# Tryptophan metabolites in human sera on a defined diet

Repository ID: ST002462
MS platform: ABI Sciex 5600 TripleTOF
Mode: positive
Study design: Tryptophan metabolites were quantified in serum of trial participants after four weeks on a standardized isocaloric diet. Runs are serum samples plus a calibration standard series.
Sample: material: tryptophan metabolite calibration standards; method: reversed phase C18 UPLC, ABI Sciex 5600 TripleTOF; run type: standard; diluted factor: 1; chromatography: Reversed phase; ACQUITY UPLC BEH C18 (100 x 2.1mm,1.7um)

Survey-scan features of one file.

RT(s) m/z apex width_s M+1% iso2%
642 141.996 1.0e2 46 - -
642 185.114 1.0e2 14 - -
642 57.938 1.0e2 44 - -
642 141.083 9.5e1 18 - -
642 239.264 8.5e1 46 - -
642 132.976 8.3e1 14 - -
642 101.068 6.0e1 28 - -
642 135.130 4.9e1 16 - -
644 118.948 1.1e2 18 - -
644 108.971 8.1e1 37 - -
644 105.080 5.2e1 18 - -
646 201.097 9.4e1 23 - -
646 139.054 8.9e1 14 - -
646 355.154 8.7e1 25 - -
646 153.071 7.5e1 55 - -
646 241.132 6.9e1 16 - -
646 215.997 6.6e1 18 - -
646 209.961 6.1e1 18 - -
646 107.095 5.9e1 23 - -
646 56.015 5.8e1 69 - -
646 143.121 5.3e1 18 - -
646 86.103 5.2e1 18 - -
646 88.082 4.0e1 18 - -
649 125.977 2.2e2 60 - -
649 242.285 1.7e2 14 - -
649 110.018 1.5e2 9 - -
649 209.178 1.4e2 12 - -
649 201.032 1.4e2 11 - -
649 174.098 1.3e2 11 - -
649 309.242 1.3e2 16 - -
649 123.129 8.2e1 28 - -
651 355.114 8.5e1 14 - -
651 82.020 5.7e1 41 - -
653 137.109 9.0e1 32 - -
653 249.176 7.4e1 21 - -
653 143.048 6.0e1 32 - -
653 217.029 6.0e1 30 - -
653 253.985 5.9e1 23 - -
653 283.187 5.7e1 25 - -
653 279.158 5.7e1 18 - -
653 129.968 4.2e1 25 - -
656 97.962 1.6e2 23 - -
656 181.141 1.5e2 14 - -
656 253.136 1.1e2 37 - -
656 218.891 9.9e1 21 - -
658 218.131 1.4e2 18 - -
658 216.152 9.9e1 25 - -
658 124.050 7.2e1 18 - -
660 299.182 4.9e1 18 - -
665 235.234 8.0e1 37 - -
665 72.086 5.7e1 18 - -
667 209.964 2.1e2 11 - -
667 353.360 1.8e2 41 - -
667 243.913 1.8e2 39 - -
667 207.123 1.8e2 14 - -
667 341.137 1.7e2 41 - -
667 165.107 1.6e2 37 - -
667 147.127 1.5e2 16 - -
667 251.153 1.5e2 23 - -
667 215.914 1.4e2 18 - -
667 144.116 1.4e2 11 - -
667 119.968 1.3e2 44 - -
667 185.005 1.2e2 21 - -
667 218.953 1.2e2 25 - -
667 283.209 1.1e2 9 - -
667 133.943 1.1e2 67 - -
667 303.922 1.1e2 14 - -
667 132.078 1.1e2 25 - -
667 141.106 1.0e2 25 - -
667 223.193 8.4e1 34 - -
667 131.999 8.1e1 46 - -
667 140.978 8.0e1 14 - -
667 144.011 7.6e1 28 - -
669 179.094 1.0e2 28 - -
669 137.978 9.9e1 71 - -
669 55.044 6.8e1 14 - -
672 74.944 2.0e2 16 - -
672 191.128 1.9e2 21 - -
672 185.111 1.8e2 23 - -
672 98.070 1.3e2 21 - -
672 158.134 1.1e2 25 - -
672 229.242 8.5e1 37 - -
672 98.992 6.2e1 23 - -
672 80.946 4.1e1 25 - -
676 236.968 1.9e2 37 - -
676 172.010 1.9e2 14 - -
676 171.097 1.7e2 18 - -
676 167.088 1.6e2 34 - -
676 171.166 1.5e2 30 - -
676 129.080 1.3e2 39 - -
676 223.933 1.2e2 55 - -
676 181.106 1.2e2 34 - -
676 221.144 1.0e2 9 - -
676 139.053 1.0e2 41 - -
676 183.125 9.6e1 37 - -
676 104.079 9.4e1 14 - -
676 138.069 8.4e1 9 - -
676 111.055 8.1e1 25 - -
676 213.911 7.8e1 16 - -
676 131.942 7.5e1 25 - -
676 132.973 7.2e1 18 - -
676 120.092 5.8e1 18 - -
679 213.173 1.5e2 32 - -
679 181.950 9.6e1 25 - -
681 235.159 2.1e2 23 - -
681 336.171 2.1e2 11 - -
681 157.099 2.0e2 37 - -
681 193.144 1.8e2 14 - -
681 169.104 1.7e2 7 - -
681 203.075 1.7e2 18 - -
681 218.890 1.5e2 12 - -
681 116.981 1.5e2 18 - -
681 383.342 1.5e2 9 - -
681 123.066 1.5e2 39 - -
681 186.006 1.3e2 18 - -
681 218.133 1.2e2 28 - -
681 200.097 1.2e2 53 - -
681 209.137 1.1e2 21 - -
681 125.108 1.1e2 14 - -
681 261.138 1.1e2 11 - -
681 191.957 1.1e2 37 - -
681 351.144 1.0e2 9 - -
681 105.964 9.2e1 48 - -
681 156.119 8.8e1 14 - -
681 164.160 7.6e1 41 - -
681 95.962 7.1e1 9 - -
681 217.183 7.1e1 23 - -
681 86.103 5.5e1 37 - -
681 115.087 4.6e1 18 - -
683 135.093 1.2e2 18 - -
683 195.125 1.0e2 28 - -
683 174.097 7.5e1 23 - -
683 113.069 5.8e1 18 - -
690 214.113 2.1e2 16 - -
690 199.192 1.5e2 18 - -
690 140.978 8.9e1 14 - -
690 165.081 8.9e1 23 - -
690 281.208 7.4e1 18 - -
692 268.136 6.6e1 39 - -
692 171.082 5.9e1 14 - -
695 53.847 1.6e2 37 - -
697 112.086 4.4e1 25 - -
699 126.067 2.2e2 12 - -
699 133.943 2.0e2 48 - -
699 147.129 1.9e2 28 - -
699 303.922 1.9e2 25 - -
699 383.342 1.7e2 14 - -
699 125.998 1.7e2 21 - -
699 185.113 1.7e2 14 - -
699 132.977 1.6e2 9 - -
699 223.159 1.5e2 12 - -
699 144.996 1.5e2 37 - -
699 113.117 1.4e2 12 - -
699 212.904 1.4e2 34 - -
699 123.128 1.3e2 21 - -
699 177.183 1.3e2 25 - -
699 141.080 1.2e2 9 - -
699 151.091 1.2e2 18 - -
699 140.989 1.2e2 18 - -
699 139.090 1.2e2 21 - -
699 261.182 1.1e2 12 - -
699 155.122 1.1e2 80 - -
699 148.108 1.0e2 23 - -
699 114.067 9.6e1 25 - -
699 166.104 9.5e1 21 - -
699 107.959 8.5e1 14 - -
699 138.142 8.2e1 37 - -
699 227.153 8.0e1 16 - -
699 149.075 8.0e1 48 - -
699 177.112 7.6e1 14 - -
699 172.118 7.0e1 21 - -
699 130.172 6.5e1 28 - -
699 146.946 6.0e1 16 - -
699 201.032 5.8e1 21 - -
702 154.982 9.2e1 16 - -
702 155.986 4.8e1 18 - -
702 79.060 4.5e1 18 - -
704 291.189 2.0e2 14 - -
704 174.100 1.8e2 23 - -
704 196.909 1.8e2 14 - -
704 181.953 1.8e2 23 - -
704 128.983 1.7e2 28 - -
704 233.134 1.3e2 18 - -
704 217.028 1.2e2 16 - -
704 127.052 1.1e2 41 - -
704 195.122 1.0e2 18 - -
704 118.949 9.8e1 28 - -
704 186.005 9.2e1 30 - -
704 210.142 8.7e1 21 - -
704 200.187 7.9e1 23 - -
704 119.098 7.4e1 53 - -
704 163.127 5.7e1 28 - -
706 138.001 1.6e2 85 - -
706 245.109 1.3e2 16 - -
706 273.199 1.2e2 39 - -
706 221.142 7.8e1 23 - -
706 209.177 7.7e1 37 - -
706 271.148 7.4e1 23 - -
708 323.182 2.2e2 16 - -
708 275.192 2.1e2 14 - -
